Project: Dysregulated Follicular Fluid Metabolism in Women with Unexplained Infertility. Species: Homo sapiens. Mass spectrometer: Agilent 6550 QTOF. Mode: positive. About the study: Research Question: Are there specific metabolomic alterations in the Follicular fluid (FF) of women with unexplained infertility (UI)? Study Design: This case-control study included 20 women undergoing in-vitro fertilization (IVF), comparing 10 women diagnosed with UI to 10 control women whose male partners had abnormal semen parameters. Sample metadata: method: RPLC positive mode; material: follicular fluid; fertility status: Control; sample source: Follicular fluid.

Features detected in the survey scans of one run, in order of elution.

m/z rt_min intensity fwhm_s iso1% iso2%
226.2125 6.43 3.5e3 26 - -
291.1896 6.43 3.4e3 123 - -
564.3033 6.43 3.4e3 19 - -
187.1448 6.43 3.1e3 38 - -
457.2358 6.43 2.7e3 56 - -
768.5268 6.48 1.6e4 22 42 -
325.2233 6.48 1.6e4 23 26 -
699.3967 6.48 1.5e4 23 38 -
186.2185 6.48 1.4e4 20 - -
209.1502 6.48 8.6e3 78 - -
360.2684 6.48 7.5e3 28 - -
376.9985 6.48 7.3e3 20 - -
182.1870 6.48 6.8e3 19 - -
473.2155 6.48 4.8e3 32 - -
523.2805 6.48 4.5e3 13 - -
375.0007 6.48 4.3e3 13 - -
138.0895 6.48 4.3e3 13 - -
485.3069 6.48 3.8e3 38 - -
272.2049 6.48 3.5e3 23 - -
213.1601 6.48 3.1e3 30 - -
211.1653 6.48 3.1e3 28 - -
363.2073 6.48 3.0e3 30 - -
113.1064 6.48 2.9e3 23 - -
413.1319 6.48 2.8e3 26 - -
151.1452 6.48 2.6e3 39 - -
190.0682 6.48 2.1e3 23 - -
463.2940 6.56 1.3e4 23 35 -
434.7741 6.56 9.8e3 27 - -
479.2833 6.56 9.1e3 16 - -
255.1571 6.56 8.2e3 35 - -
457.2946 6.56 5.2e3 14 - -
531.3924 6.56 5.2e3 13 - -
221.1141 6.56 5.0e3 58 - -
373.1728 6.56 4.5e3 32 - -
458.3233 6.56 4.2e3 26 - -
564.2366 6.56 4.1e3 74 - -
374.2826 6.56 3.0e3 39 - -
478.2899 6.60 1.1e4 25 - -
567.3559 6.60 9.4e3 20 36 -
272.1241 6.60 8.2e3 29 - -
425.3038 6.60 8.1e3 20 - -
442.3297 6.60 8.0e3 16 - -
355.1703 6.60 6.9e3 27 - -
488.2983 6.60 6.0e3 20 - -
326.0804 6.60 4.8e3 16 - -
574.2787 6.60 4.1e3 17 - -
219.1443 6.60 3.6e3 12 - -
388.2655 6.60 3.5e3 14 - -
293.1705 6.60 3.2e3 42 - -
603.3330 6.60 3.1e3 32 - -
477.2617 6.60 2.7e3 18 - -
295.1506 6.60 2.6e3 26 - -
233.1516 6.60 2.4e3 22 - -
331.1258 6.65 1.5e4 32 19 -
488.3354 6.65 1.0e4 20 - -
177.1244 6.65 9.4e3 71 - -
428.2798 6.65 9.3e3 16 - -
265.1390 6.65 7.8e3 29 - -
205.1191 6.65 7.1e3 35 - -
406.7793 6.65 5.4e3 18 - -
493.2858 6.65 5.1e3 12 - -
214.2128 6.65 3.9e3 29 - -
487.3010 6.65 3.9e3 19 - -
182.1511 6.65 3.5e3 23 - -
424.2995 6.65 3.2e3 21 - -
364.0510 6.65 2.7e3 29 - -
330.2585 6.71 1.1e4 32 - -
643.4078 6.71 1.1e4 21 - -
632.3766 6.71 1.1e4 13 - -
509.2839 6.71 6.5e3 13 - -
389.2046 6.71 5.9e3 32 - -
502.3153 6.71 5.0e3 19 - -
245.1495 6.71 4.4e3 38 - -
448.2867 6.71 4.3e3 12 - -
297.1649 6.71 4.1e3 26 - -
231.1339 6.71 2.8e3 51 - -
486.3165 6.71 2.7e3 26 - -
518.3455 6.76 1.4e4 16 31 -
399.3198 6.76 1.3e4 32 29 -
322.2000 6.76 1.3e4 35 - -
644.4410 6.76 1.0e4 25 41 -
458.2450 6.76 5.7e3 26 - -
163.1093 6.76 5.4e3 149 - -
420.2517 6.76 5.3e3 42 - -
227.0797 6.76 4.9e3 25 - -
502.3490 6.76 4.9e3 18 - -
743.4225 6.76 4.0e3 21 - -
323.2090 6.76 3.4e3 22 - -
175.0137 6.76 2.9e3 26 - -
296.2522 6.76 2.6e3 13 - -
438.3150 6.82 1.4e4 19 32 -
441.2024 6.82 9.8e3 46 30 -
200.1973 6.82 7.2e3 32 - -
102.0449 6.82 6.9e3 41 - -
534.3409 6.82 6.8e3 16 - -
339.2445 6.82 6.3e3 18 - -
239.2073 6.82 5.6e3 22 - -
485.2659 6.82 5.5e3 38 - -
256.1004 6.82 5.4e3 25 - -
823.3654 6.82 4.9e3 19 - -
147.0623 6.82 4.7e3 36 - -
500.2948 6.82 4.2e3 42 - -
476.2561 6.82 4.0e3 32 - -
309.2090 6.82 3.8e3 20 - -
696.4556 6.82 3.5e3 15 - -
185.0928 6.82 3.3e3 53 - -
372.2156 6.82 3.2e3 19 - -
229.1180 6.82 3.2e3 25 - -
867.3602 6.82 2.6e3 13 - -
104.0601 6.87 1.3e4 39 - -
133.0626 6.87 1.2e4 48 - -
441.7821 6.87 1.1e4 25 56 -
532.3604 6.87 1.0e4 16 - -
239.1609 6.87 7.2e3 26 - -
263.1240 6.87 6.2e3 42 - -
490.2719 6.87 6.0e3 58 - -
277.1027 6.87 4.2e3 34 - -
359.2559 6.87 3.9e3 70 - -
508.2632 6.87 3.5e3 19 - -
293.1728 6.87 3.4e3 26 - -
526.3544 6.87 3.2e3 15 - -
434.1809 6.87 2.9e3 13 - -
529.3055 6.87 2.8e3 16 - -
143.0831 6.91 1.4e4 55 18 -
309.0857 6.91 1.3e4 26 - -
127.0361 6.91 8.1e3 110 - -
448.2807 6.91 7.5e3 25 - -
203.1036 6.91 7.5e3 42 - -
882.4487 6.91 6.2e3 29 53 -
499.1569 6.91 5.2e3 32 - -
489.1282 6.91 5.1e3 32 - -
288.2479 6.91 4.6e3 46 - -
129.0526 6.91 4.2e3 42 - -
311.0834 6.91 3.9e3 16 - -
171.0777 6.91 3.5e3 25 - -
444.2348 6.91 3.2e3 41 - -
546.3397 6.91 3.1e3 19 - -
488.2899 6.91 3.0e3 13 - -
562.3713 6.97 1.2e4 16 - -
199.1086 6.97 1.1e4 32 - -
490.3150 6.97 1.1e4 13 - -
597.3310 6.97 7.4e3 26 37 -
161.0937 6.97 6.1e3 49 - -
386.2263 6.97 5.3e3 28 - -
135.1143 6.97 5.2e3 166 - -
381.2554 6.97 4.8e3 25 - -
181.0975 6.97 4.5e3 67 - -
173.0929 6.97 4.2e3 121 - -
159.0799 6.97 4.1e3 44 - -
173.0575 6.97 4.1e3 38 - -
419.2357 6.97 3.9e3 22 - -
882.5568 6.97 3.8e3 28 - -
149.1298 6.97 3.7e3 130 - -
251.1952 6.97 3.7e3 94 - -
321.2334 6.97 3.6e3 22 - -
495.1448 6.97 3.3e3 22 - -
435.2413 6.97 3.2e3 32 - -
404.3308 6.97 3.0e3 16 - -
641.4282 6.97 2.8e3 13 - -
227.1025 7.02 1.2e4 28 - -
129.0659 7.02 9.6e3 101 - -
155.0828 7.02 9.5e3 133 - -
244.2596 7.02 9.4e3 28 - -
185.1293 7.02 9.3e3 52 - -
195.1142 7.02 5.6e3 104 - -
322.2329 7.02 5.3e3 25 - -
259.1286 7.02 5.2e3 41 - -
384.1918 7.02 4.8e3 20 - -
716.4102 7.02 4.5e3 23 - -
500.3719 7.02 4.5e3 13 - -
401.2117 7.02 4.4e3 22 - -
191.1760 7.02 3.5e3 91 - -
351.1752 7.02 3.3e3 19 - -
295.2019 7.09 1.5e4 31 25 -
288.2852 7.09 1.5e4 31 19 -
302.2109 7.09 1.1e4 31 - -
142.0749 7.09 1.1e4 75 - -
576.3849 7.09 8.3e3 16 - -
492.2740 7.09 6.8e3 35 - -
341.1846 7.09 5.9e3 28 - -
343.2889 7.09 5.5e3 29 - -
118.0665 7.09 5.2e3 58 - -
362.3007 7.09 4.6e3 59 - -
267.1694 7.09 4.3e3 32 - -
443.2250 7.09 4.2e3 48 - -
347.1206 7.09 4.0e3 23 - -
375.1757 7.09 3.6e3 19 - -
285.1831 7.09 3.2e3 29 - -
203.1395 7.09 2.9e3 62 - -
265.1761 7.09 2.7e3 39 - -
452.2584 7.13 1.5e4 32 35 -
209.1274 7.13 1.4e4 29 21 -
281.2217 7.13 1.3e4 42 24 -
520.3163 7.13 1.3e4 30 55 -
429.1844 7.13 1.2e4 80 28 -
351.2132 7.13 1.1e4 15 - -
343.1492 7.13 1.1e4 32 25 -
133.0989 7.13 8.7e3 97 - -
233.1870 7.13 8.5e3 85 - -
339.2253 7.13 8.5e3 30 - -
147.1142 7.13 7.2e3 100 - -
519.3088 7.13 7.2e3 76 - -
388.9986 7.13 6.5e3 22 - -
395.1406 7.13 5.9e3 39 - -
497.2295 7.13 5.8e3 26 - -
469.2871 7.13 5.7e3 39 - -
374.2719 7.13 5.3e3 79 - -
261.1934 7.13 5.3e3 26 - -
189.1608 7.13 5.0e3 78 - -
249.1090 7.13 4.8e3 78 - -
366.2588 7.13 4.2e3 29 - -
240.2282 7.13 4.0e3 29 - -
308.1211 7.13 3.9e3 37 - -
207.1707 7.13 3.9e3 63 - -
355.1499 7.13 3.6e3 22 - -
237.1571 7.13 3.2e3 50 - -
697.3524 7.19 1.5e4 12 - -
159.1142 7.19 1.3e4 91 - -
239.1756 7.19 1.3e4 53 25 -
131.0833 7.19 1.3e4 91 - -
171.1141 7.19 1.2e4 54 - -
173.1297 7.19 1.1e4 79 - -
538.3287 7.19 9.1e3 26 33 -
139.1203 7.19 8.1e3 39 - -
391.1581 7.19 7.8e3 30 - -
606.3970 7.19 7.8e3 15 - -
213.1603 7.19 7.2e3 56 - -
441.2426 7.19 7.1e3 75 - -
187.1452 7.19 6.9e3 76 - -
165.0673 7.19 6.7e3 97 - -
161.1297 7.19 6.5e3 92 - -
720.4280 7.19 6.5e3 12 - -
183.1137 7.19 6.3e3 79 - -
199.1447 7.19 6.1e3 59 - -
227.1758 7.19 6.0e3 59 - -
214.2494 7.19 5.5e3 26 - -
241.1538 7.19 4.9e3 72 - -
175.1449 7.19 4.9e3 108 - -
219.1705 7.19 4.8e3 145 - -
229.1537 7.19 3.9e3 63 - -
683.3989 7.19 3.6e3 26 - -
179.0813 7.19 3.6e3 82 - -
390.9966 7.19 3.5e3 12 - -
442.2446 7.19 3.5e3 38 - -
355.2055 7.19 3.5e3 19 - -
491.2665 7.19 3.2e3 55 - -
447.1912 7.19 2.9e3 31 - -
387.0008 7.19 2.9e3 12 - -
225.1586 7.19 2.8e3 53 - -
205.1554 7.19 2.6e3 28 - -
215.1759 7.24 1.1e4 56 - -
412.2990 7.24 9.5e3 22 - -
313.1159 7.24 9.4e3 30 - -
636.4071 7.24 8.8e3 19 - -
201.1604 7.24 8.7e3 56 - -
360.2852 7.24 8.5e3 88 - -
392.2425 7.24 7.8e3 33 53 -
489.2645 7.24 6.7e3 53 - -
153.0675 7.24 6.5e3 91 - -
169.0983 7.24 5.3e3 91 - -
223.1433 7.24 5.3e3 66 - -
197.1291 7.24 5.1e3 85 - -
211.1444 7.24 5.0e3 69 - -
255.1686 7.24 4.9e3 56 - -
420.3255 7.24 4.6e3 33 - -
156.0950 7.24 4.4e3 57 - -
382.2902 7.24 4.4e3 31 - -
515.2605 7.24 4.2e3 38 - -
226.2489 7.24 4.1e3 22 - -
392.2712 7.24 3.9e3 49 - -
520.8332 7.24 3.7e3 19 - -
560.3572 7.24 3.6e3 19 - -
447.1636 7.24 3.6e3 28 - -
227.1385 7.24 2.7e3 32 - -
448.3564 7.24 2.7e3 22 - -
473.1931 7.24 2.5e3 19 - -
364.0511 7.24 2.4e3 40 - -
269.2042 7.29 1.1e4 42 - -
410.2835 7.29 7.5e3 36 - -
620.4128 7.29 7.0e3 13 - -
310.1974 7.29 5.2e3 53 - -
297.1296 7.29 5.0e3 56 - -
245.1862 7.29 4.9e3 62 - -
425.2779 7.29 4.7e3 28 - -
393.2552 7.29 2.8e3 22 - -
231.1704 7.29 2.7e3 49 - -
387.2861 7.29 2.5e3 26 - -
379.1461 7.35 1.1e4 52 26 -
388.2992 7.35 8.8e3 36 - -
454.3079 7.35 7.4e3 39 - -
585.2629 7.35 7.1e3 40 42 -
440.2715 7.35 6.0e3 28 - -
153.0520 7.35 5.6e3 43 - -
634.4264 7.35 5.3e3 12 - -
256.2098 7.35 5.2e3 56 - -
163.0364 7.35 4.7e3 38 - -
476.2660 7.35 4.0e3 16 - -
139.0370 7.35 3.4e3 32 - -
754.4745 7.35 3.2e3 19 - -
487.2929 7.35 2.9e3 26 - -
583.3642 7.35 2.7e3 12 - -
579.2805 7.40 1.3e4 28 35 -
657.3585 7.40 1.2e4 10 - -
741.3781 7.40 9.0e3 13 - -
516.3308 7.40 7.3e3 16 - -
373.2678 7.40 7.0e3 57 - -
335.2154 7.40 6.2e3 82 - -
110.0623 7.40 5.4e3 82 - -
439.2233 7.40 5.2e3 32 - -
317.1113 7.40 3.6e3 28 - -
237.1086 7.45 1.0e4 50 - -
631.2544 7.45 9.1e3 32 39 -
680.4330 7.45 5.8e3 16 - -
664.4384 7.45 5.1e3 13 - -
355.2587 7.45 4.7e3 32 - -
607.2568 7.52 9.1e3 53 60 -
321.1423 7.52 2.7e3 24 - -
402.2223 7.56 1.5e4 59 26 -
291.2485 7.56 1.5e4 30 20 -
780.4489 7.56 1.4e4 12 - -
501.3023 7.56 8.8e3 72 - -
401.1893 7.56 2.9e3 12 - -
389.2608 7.56 2.6e3 22 - -
407.1421 7.56 2.5e3 20 - -
336.3056 7.61 1.2e4 37 - -
371.1933 7.61 1.2e4 36 - -
449.3191 7.61 1.1e4 40 - -
325.1889 7.61 9.3e3 34 - -
504.2776 7.61 7.1e3 31 - -
343.2195 7.61 6.6e3 66 - -
399.2432 7.61 5.7e3 40 - -
514.3440 7.61 4.4e3 24 - -
308.2744 7.61 3.9e3 19 - -
404.2031 7.61 3.6e3 65 - -
532.3052 7.67 1.6e4 43 32 -
394.2891 7.67 1.6e4 47 - -
472.3021 7.67 1.5e4 34 - -
280.2590 7.67 1.4e4 66 30 -
366.2956 7.67 1.1e4 37 28 -
151.1091 7.67 7.9e3 86 - -
505.2752 7.67 6.0e3 34 - -
361.2297 7.67 5.8e3 46 - -
430.2234 7.67 5.6e3 46 - -
271.2365 7.67 5.4e3 30 - -
509.2290 7.67 5.4e3 36 - -
466.3451 7.67 5.0e3 30 - -
464.3612 7.67 3.7e3 27 - -
361.1954 7.67 3.4e3 34 - -
488.2616 7.67 3.1e3 27 - -
413.1886 7.67 3.1e3 33 - -
254.1955 7.67 3.0e3 43 - -
365.1884 7.67 2.7e3 20 - -
327.2256 7.72 6.5e3 54 - -
466.2825 7.72 3.9e3 40 - -
417.2514 7.72 3.9e3 33 - -
397.2070 7.72 3.8e3 21 - -
365.1307 7.72 3.6e3 31 - -
259.1655 7.72 3.4e3 36 - -
372.2051 7.72 3.2e3 27 - -
357.1671 7.72 2.7e3 34 - -
421.1700 7.72 2.6e3 17 - -
345.2372 7.80 1.4e4 41 32 -
227.0665 7.80 9.3e3 59 - -
339.2423 7.80 6.2e3 40 - -
258.2382 7.80 4.0e3 24 - -
385.2281 7.80 4.0e3 30 - -
163.0724 7.80 3.9e3 37 - -
112.0749 7.80 3.6e3 37 - -
378.2590 7.80 3.3e3 20 - -
432.3111 7.85 1.5e4 69 - -
293.2055 7.85 1.2e4 53 - -
352.3013 7.85 1.1e4 27 - -
253.2106 7.85 1.0e4 37 - -
474.2854 7.85 1.0e4 49 - -
339.1667 7.85 9.1e3 27 - -
284.1238 7.85 8.9e3 100 - -
257.1865 7.85 7.3e3 95 - -
293.1714 7.85 6.7e3 40 - -
343.1260 7.85 6.4e3 30 - -
388.1896 7.85 5.8e3 46 - -
235.2018 7.85 4.8e3 56 - -
438.3129 7.85 4.8e3 30 - -
149.1298 7.85 4.7e3 38 - -
273.1804 7.85 4.4e3 69 - -
283.1099 7.85 3.8e3 27 - -
451.2245 7.85 3.7e3 30 - -
514.3054 7.85 3.7e3 20 - -
558.3776 7.85 3.4e3 17 - -
116.1053 7.85 3.2e3 69 - -
325.1391 7.85 3.2e3 69 - -
476.3110 7.85 3.0e3 27 - -
300.2851 7.90 1.2e4 50 - -
438.2789 7.90 1.2e4 37 - -
282.2747 7.90 1.1e4 50 - -
371.3192 7.90 9.1e3 22 - -
338.2256 7.90 8.4e3 37 - -
384.2250 7.90 6.5e3 30 - -
283.2374 7.90 5.8e3 54 - -
476.2612 7.90 5.3e3 43 - -
311.2290 7.90 4.7e3 16 - -
